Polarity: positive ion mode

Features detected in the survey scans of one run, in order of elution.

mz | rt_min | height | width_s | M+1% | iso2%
186.963 | 5.51 | 2.7e1 | 5 | - | -
130.966 | 5.52 | 5.5e1 | 26 | - | -
775.187 | 5.53 | 3.0e1 | 5 | - | -
772.188 | 5.54 | 2.5e1 | 6 | - | -
737.223 | 5.54 | 2.4e1 | 3 | - | -
790.132 | 5.54 | 2.4e1 | 3 | - | -
791.117 | 5.54 | 1.8e1 | 4 | - | -
672.188 | 5.55 | 3.4e1 | 5 | - | -
491.110 | 5.56 | 5.4e1 | 5 | - | -
715.177 | 5.56 | 7.9e1 | 4 | - | -
835.255 | 5.56 | 6.6e1 | 3 | - | -
836.242 | 5.56 | 3.0e1 | 4 | - | -
317.245 | 5.57 | 4.5e1 | 4 | - | -
141.959 | 5.58 | 4.3e1 | 3 | - | -
110.019 | 5.58 | 2.3e1 | 6 | - | -
620.220 | 5.58 | 2.0e1 | 4 | - | -
111.982 | 5.59 | 2.2e1 | 9 | - | -
128.953 | 5.60 | 4.2e1 | 8 | - | -
271.187 | 5.60 | 2.3e1 | 4 | - | -
130.969 | 5.63 | 4.9e1 | 10 | - | -
565.140 | 5.63 | 1.8e1 | 4 | - | -
599.295 | 5.66 | 7.8e1 | 3 | - | -
249.112 | 5.66 | 2.9e1 | 2 | - | -
209.085 | 5.66 | 1.8e1 | 5 | - | -
766.286 | 5.67 | 2.9e1 | 3 | - | -
804.236 | 5.68 | 3.4e1 | 4 | - | -
130.966 | 5.69 | 5.2e1 | 17 | - | -
859.193 | 5.69 | 2.3e1 | 4 | - | -
112.014 | 5.69 | 2.1e1 | 5 | - | -
787.220 | 5.69 | 1.7e1 | 5 | - | -
401.143 | 5.70 | 1.7e1 | 5 | - | -
641.180 | 5.71 | 1.6e1 | 3 | - | -
692.197 | 5.72 | 5.0e1 | 3 | - | -
741.192 | 5.72 | 4.5e1 | 4 | - | -
765.220 | 5.72 | 1.8e1 | 3 | - | -
796.327 | 5.73 | 2.1e1 | 4 | - | -
128.953 | 5.74 | 5.5e1 | 15 | - | -
768.286 | 5.74 | 2.7e1 | 3 | - | -
774.245 | 5.74 | 2.6e1 | 3 | - | -
130.006 | 5.74 | 1.6e1 | 11 | - | -
